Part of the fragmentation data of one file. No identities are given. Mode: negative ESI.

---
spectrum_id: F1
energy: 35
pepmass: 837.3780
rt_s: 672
mzs: [822.370,822.872,823.372,747.288,759.841,813.365,744.836,813.867,805.376,760.342,828.371,745.338,805.878,768.377,748.293,783.382,790.370,768.879,828.873,783.884,790.871]
intensities: [100,70,26,18,17,13,12,12,12,11,10,10,7,7,7,6,6,5,5,4,4]

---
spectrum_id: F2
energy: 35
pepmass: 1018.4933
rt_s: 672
mzs: [960.981,961.480,986.492,986.994,1003.987,961.980,1003.486,945.976,946.476,951.975,952.474,960.488,928.981,884.415,987.494,884.916,1004.488,929.481,994.982,977.987,977.487,826.904,994.481,952.974,1000.980,971.487,971.988,945.481,946.976,827.404,995.482,1000.481,885.417,913.977,962.480,978.488]
intensities: [100,91,45,44,42,40,39,33,27,26,26,25,23,22,21,20,19,19,16,15,15,14,14,13,12,12,12,11,10,10,9,9,8,8,8,8]

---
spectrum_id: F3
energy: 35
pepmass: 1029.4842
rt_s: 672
mzs: [1014.977,1014.476,971.971,972.471,956.966,957.466,1015.478,997.984,972.971,997.482,1005.972,957.966,971.477,895.405,982.979,998.484,1005.471,963.464,895.906,982.479,962.965,956.471,1006.471,940.471,1015.978,973.470,939.972,983.481,988.977,963.963,880.901,1011.970,880.400,924.968,896.408,925.468]
intensities: [100,94,92,83,54,54,51,41,40,40,26,26,23,22,22,22,22,20,19,18,18,17,16,13,13,13,13,12,12,11,11,11,10,10,10,9]

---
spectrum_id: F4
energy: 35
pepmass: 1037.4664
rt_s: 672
mzs: [1022.960,1022.459,1023.461,964.950,979.953,965.449,980.454,1005.966,1005.464,1013.953,990.961,1018.993,1013.454,990.458,964.454,965.950,1014.454,991.463,980.955,1019.493,903.388,1006.466,903.889,888.382,888.884,979.460,971.447,996.959,1018.490,830.872,933.453,619.320,1014.952,981.454]
intensities: [100,98,42,39,35,34,29,25,24,20,19,17,17,16,15,14,12,12,12,10,10,9,9,9,8,8,7,6,6,5,5,5,4,4]

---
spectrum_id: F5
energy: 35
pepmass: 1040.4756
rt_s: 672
mzs: [1025.968,1025.467,1026.468,967.957,968.457,982.961,983.461,1008.974,993.970,1008.472,968.956,1016.962,993.467,983.961,1016.464,1026.968,1030.467,891.391,994.471,1023.513,891.892,1030.971,967.462,1009.475,906.396,1017.461,906.897,973.956,619.319,892.392,833.880,999.967,935.958]
intensities: [100,94,51,35,31,31,25,20,19,17,16,16,15,13,13,12,12,11,11,10,10,9,9,9,9,9,7,6,5,4,4,4,4]

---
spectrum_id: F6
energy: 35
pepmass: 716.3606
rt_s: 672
mzs: [360.154,378.164,672.369,477.232,361.157]
intensities: [100,18,11,9,8]

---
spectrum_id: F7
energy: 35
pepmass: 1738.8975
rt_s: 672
mzs: [1720.886,1721.887,1690.877,1703.861,1691.876,1704.860]
intensities: [100,57,21,20,20,15]

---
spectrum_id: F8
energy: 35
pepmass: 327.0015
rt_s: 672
mzs: [259.013,260.017,281.088]
intensities: [100,6,4]

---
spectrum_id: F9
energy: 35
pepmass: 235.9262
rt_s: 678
mzs: [145.931,101.941]
intensities: [100,29]

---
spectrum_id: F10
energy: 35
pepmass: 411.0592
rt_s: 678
mzs: [343.071,344.074,259.014]
intensities: [100,12,9]

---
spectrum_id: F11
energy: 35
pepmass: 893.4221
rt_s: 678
mzs: [835.908,826.903,836.408,875.409,827.403,875.909,869.409,878.414,861.420,869.910,852.415,878.916,861.922,852.917,884.414,835.414,820.903,836.908,827.903,876.408,826.409,821.403,803.909,811.897,870.410,862.422,812.396,853.417,817.896,699.322,818.397,804.409,879.417,860.405,794.905,860.906]
intensities: [100,78,63,60,54,50,48,46,43,40,36,32,29,27,26,26,19,17,17,16,16,13,13,12,12,11,10,10,10,10,9,9,8,8,8,8]

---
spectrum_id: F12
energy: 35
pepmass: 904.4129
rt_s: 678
mzs: [889.405,846.899,889.906,880.400,880.901,847.400,895.405,837.893,838.394,872.410,831.895,886.400,832.394,872.912,890.407,886.900,881.401,846.405,863.406,895.906,822.888,863.908,831.400,847.899,838.892,823.390,873.414,832.895,857.907,848.402,848.901,814.900,871.895,695.307,887.397,857.404]
intensities: [100,85,80,78,66,54,52,42,37,37,37,30,29,29,29,27,27,24,21,18,18,16,16,15,13,12,11,10,10,9,8,8,8,6,6,6]

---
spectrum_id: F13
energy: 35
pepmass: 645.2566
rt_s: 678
mzs: [369.177,581.257,627.244,238.083,514.160,582.260,370.181,554.233,257.060,274.086]
intensities: [100,98,28,20,18,15,9,8,7,5]

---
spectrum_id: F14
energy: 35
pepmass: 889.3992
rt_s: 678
mzs: [859.386,825.399,871.387,860.389,795.388,841.377,751.399,595.309,781.409]
intensities: [100,24,20,19,10,7,7,6,5]

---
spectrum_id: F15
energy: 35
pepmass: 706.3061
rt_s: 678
mzs: [518.188,541.226,688.293,689.277,389.146,500.178,353.110,444.210,238.083,224.067,690.281,519.192,542.230,523.215,335.099,256.094,501.164,390.150,670.284,371.136,448.218]
intensities: [100,77,76,76,64,33,14,13,13,12,11,11,9,9,9,7,6,6,6,5,4]

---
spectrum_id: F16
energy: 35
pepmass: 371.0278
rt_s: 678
mzs: [303.040,304.043,259.014,235.926,218.997]
intensities: [100,8,5,5,4]

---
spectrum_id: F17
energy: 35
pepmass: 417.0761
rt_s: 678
mzs: [281.100,197.043,329.035,349.088,282.104,348.940,265.030,129.056,370.921,363.040]
intensities: [100,36,21,18,10,8,8,7,7,6]

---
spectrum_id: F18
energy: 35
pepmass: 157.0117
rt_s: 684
mzs: [89.024]
intensities: [100]

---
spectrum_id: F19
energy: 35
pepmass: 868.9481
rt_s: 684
mzs: [844.935,845.436,845.938,851.432,850.934,851.931,859.940,511.264,836.423,625.307,836.923]
intensities: [100,87,27,24,19,13,9,7,7,6,5]

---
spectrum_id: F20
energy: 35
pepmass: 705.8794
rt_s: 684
mzs: [696.872,697.373,591.330,591.831,640.330,697.874,687.867,640.832,688.369,592.333]
intensities: [100,62,30,19,12,10,8,8,5,5]

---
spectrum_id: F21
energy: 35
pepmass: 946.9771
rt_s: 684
mzs: [931.969,932.471,748.851,932.971,749.352,914.975,915.477,892.980,893.482,923.465,922.964,878.477,877.975,735.409,928.964,747.415,749.853,929.466,915.978,733.845,735.911,937.970,729.410,923.966,899.970,744.416,878.977,893.984,900.471,734.347,729.911,715.904,799.930,739.846,800.432,744.916]
intensities: [100,94,43,41,33,29,28,26,23,19,19,18,16,14,13,13,13,13,13,11,10,10,9,9,9,9,9,8,8,8,8,8,7,7,6,6]

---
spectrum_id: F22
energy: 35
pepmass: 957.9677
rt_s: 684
mzs: [942.960,943.461,943.961,759.841,933.954,744.836,934.456,925.966,745.338,926.466,889.467,888.966,910.961,760.343,911.462,747.414,903.971,904.473]
intensities: [100,83,25,15,13,13,12,12,9,9,9,8,7,7,7,7,7,4]

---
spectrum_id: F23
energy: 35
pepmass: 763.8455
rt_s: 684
mzs: [748.838,754.838,749.340,706.331,739.833,740.333,706.832,755.340,731.844,697.326,749.840,705.839,732.344,745.832,746.329,697.827,691.826,740.833,722.838,682.321,716.838,723.342,732.845,546.198,707.833,707.331,717.340,691.326,635.275,682.819,696.831,681.826,730.828,620.269]
intensities: [100,73,71,58,52,42,38,35,30,25,22,20,20,19,19,18,14,13,12,12,11,10,10,10,9,8,8,7,7,7,6,6,6,5]

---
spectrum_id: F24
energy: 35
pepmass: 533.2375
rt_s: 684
mzs: [515.226,330.179,516.228,192.068,349.152,403.162,487.146,305.162,465.002,420.189,202.052,331.182,193.063]
intensities: [100,66,20,15,14,14,9,8,8,7,7,6,4]

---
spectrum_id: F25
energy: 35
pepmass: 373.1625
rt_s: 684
mzs: [315.156,304.914,318.897,297.146,316.159,305.917,327.981]
intensities: [100,84,52,23,11,5,4]

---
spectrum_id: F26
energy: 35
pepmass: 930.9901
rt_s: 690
mzs: [894.471,893.970,915.983,908.975,916.485,909.477,894.973,916.986,909.978,899.970,900.471,900.974,885.466,878.965]
intensities: [100,99,85,69,69,54,47,22,20,13,13,6,5,5]

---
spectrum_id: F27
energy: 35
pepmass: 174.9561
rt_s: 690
mzs: [146.961]
intensities: [100]

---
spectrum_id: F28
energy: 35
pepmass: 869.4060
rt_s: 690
mzs: [851.393,502.266,852.396,600.267]
intensities: [100,24,19,11]

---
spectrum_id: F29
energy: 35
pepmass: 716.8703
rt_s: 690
mzs: [707.863,708.364,565.302,694.855,685.850,651.321,565.803,701.861,692.857,708.866,557.280,695.355,693.357,580.309,686.352,702.365,651.824,629.321,557.784,602.320,580.808]
intensities: [100,55,22,18,15,15,13,12,12,11,11,10,8,8,8,8,8,6,6,5,4]

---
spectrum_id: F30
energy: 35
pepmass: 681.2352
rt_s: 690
mzs: [663.223,645.212,664.226,392.143,409.171,489.160,646.216,586.175,638.235,471.149,292.055,627.201]
intensities: [100,34,19,16,16,8,6,6,5,5,4,4]

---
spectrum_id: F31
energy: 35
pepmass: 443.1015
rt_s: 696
mzs: [313.038,314.042,371.116]
intensities: [100,10,5]

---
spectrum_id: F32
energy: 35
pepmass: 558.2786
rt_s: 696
mzs: [540.267,541.269,427.183,329.183]
intensities: [100,22,20,12]

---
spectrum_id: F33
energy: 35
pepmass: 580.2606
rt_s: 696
mzs: [562.248,449.165,563.252,351.165,450.168]
intensities: [100,55,21,10,7]

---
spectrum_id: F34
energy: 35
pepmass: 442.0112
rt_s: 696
mzs: [398.020,354.030,247.965,399.023,355.033,373.984]
intensities: [100,52,23,14,10,4]

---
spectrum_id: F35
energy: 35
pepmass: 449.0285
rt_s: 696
mzs: [405.038,431.017,406.041,432.020]
intensities: [100,54,16,9]

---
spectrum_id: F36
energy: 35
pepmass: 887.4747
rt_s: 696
mzs: [865.459,865.961,866.462,850.956,850.454,866.964,856.956,856.455]
intensities: [100,88,38,10,7,5,5,4]

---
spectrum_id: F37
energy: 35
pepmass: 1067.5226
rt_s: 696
mzs: [1044.011,1043.510,1050.010,1049.510,1052.515,1053.016,1050.509,1044.511,895.947,896.448,1053.517,981.481,980.981,1035.004,1058.516,739.330,1038.005,1051.008,896.948,757.341,990.487,1022.996,989.987,1037.504,1047.011,1034.506,1023.497,1045.010,981.981,1041.502,944.949,881.442,1013.990,1040.504,880.942,740.333]
intensities: [100,92,82,66,57,53,50,47,25,23,21,18,17,16,16,15,15,14,13,13,12,12,12,11,11,11,10,10,9,8,8,7,7,7,6,6]

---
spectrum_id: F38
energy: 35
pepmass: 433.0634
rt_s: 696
mzs: [216.027,194.045,322.024,198.017,150.055,217.031,389.060,389.026]
intensities: [100,41,10,10,8,7,5,5]

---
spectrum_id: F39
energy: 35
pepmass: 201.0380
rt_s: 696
mzs: [89.024]
intensities: [100]

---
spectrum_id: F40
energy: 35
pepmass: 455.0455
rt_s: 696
mzs: [216.027,411.055,437.034,198.017,238.009,412.057,217.031,396.178,438.037,411.010,387.997,386.895]
intensities: [100,65,37,16,15,11,8,8,6,5,5,4]
